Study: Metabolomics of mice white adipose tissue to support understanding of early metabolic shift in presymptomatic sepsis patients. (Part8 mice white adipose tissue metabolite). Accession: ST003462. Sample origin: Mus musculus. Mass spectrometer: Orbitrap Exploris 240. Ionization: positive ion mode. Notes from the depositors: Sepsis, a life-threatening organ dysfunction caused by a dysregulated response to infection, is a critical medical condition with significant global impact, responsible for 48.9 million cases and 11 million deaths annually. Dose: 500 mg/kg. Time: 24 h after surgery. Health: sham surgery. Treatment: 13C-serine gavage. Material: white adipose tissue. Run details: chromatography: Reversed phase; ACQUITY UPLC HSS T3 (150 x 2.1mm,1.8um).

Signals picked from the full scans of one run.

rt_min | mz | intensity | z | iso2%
6.10 | 406.901 | 1.3e6 | 3 | -
6.10 | 641.818 | 1.0e6 | 2 | -
6.10 | 396.897 | 6.3e5 | - | -
6.10 | 489.266 | 5.0e5 | - | -
6.10 | 277.118 | 5.0e5 | - | -
6.10 | 332.218 | 5.0e5 | - | -
6.10 | 666.832 | 3.7e5 | 2 | -
6.10 | 318.203 | 3.1e5 | - | -
6.10 | 644.338 | 2.9e5 | - | -
6.10 | 391.235 | 2.7e5 | - | -
6.10 | 822.123 | 2.7e5 | - | -
6.10 | 614.340 | 2.6e5 | 3 | -
6.10 | 863.678 | 2.4e5 | - | -
6.10 | 512.296 | 2.2e5 | - | -
6.10 | 863.508 | 2.1e5 | - | -
6.10 | 686.349 | 1.9e5 | - | -
6.12 | 574.329 | 1.5e6 | 2 | -
6.12 | 232.174 | 1.3e6 | - | -
6.12 | 274.213 | 1.3e6 | - | -
6.12 | 451.266 | 1.2e6 | - | -
6.12 | 508.270 | 5.6e5 | 2 | -
6.12 | 690.381 | 5.0e5 | 2 | -
6.12 | 383.221 | 4.9e5 | - | -
6.12 | 507.245 | 3.9e5 | - | -
6.12 | 551.972 | 3.5e5 | 3 | -
6.12 | 933.786 | 3.5e5 | - | -
6.12 | 316.127 | 3.4e5 | - | -
6.12 | 587.345 | 3.2e5 | 3 | -
6.12 | 740.438 | 2.5e5 | - | -
6.12 | 648.011 | 2.5e5 | - | -
6.12 | 779.113 | 2.3e5 | - | -
6.12 | 740.153 | 2.2e5 | - | -
6.12 | 715.392 | 2.1e5 | - | -
6.12 | 433.302 | 2.1e5 | - | -
6.12 | 637.850 | 1.8e5 | - | -
6.12 | 569.341 | 1.5e5 | - | -
6.12 | 740.582 | 1.5e5 | - | -
6.13 | 601.329 | 1.6e6 | 2 | -
6.13 | 559.324 | 1.4e6 | 2 | -
6.13 | 223.108 | 1.3e6 | - | -
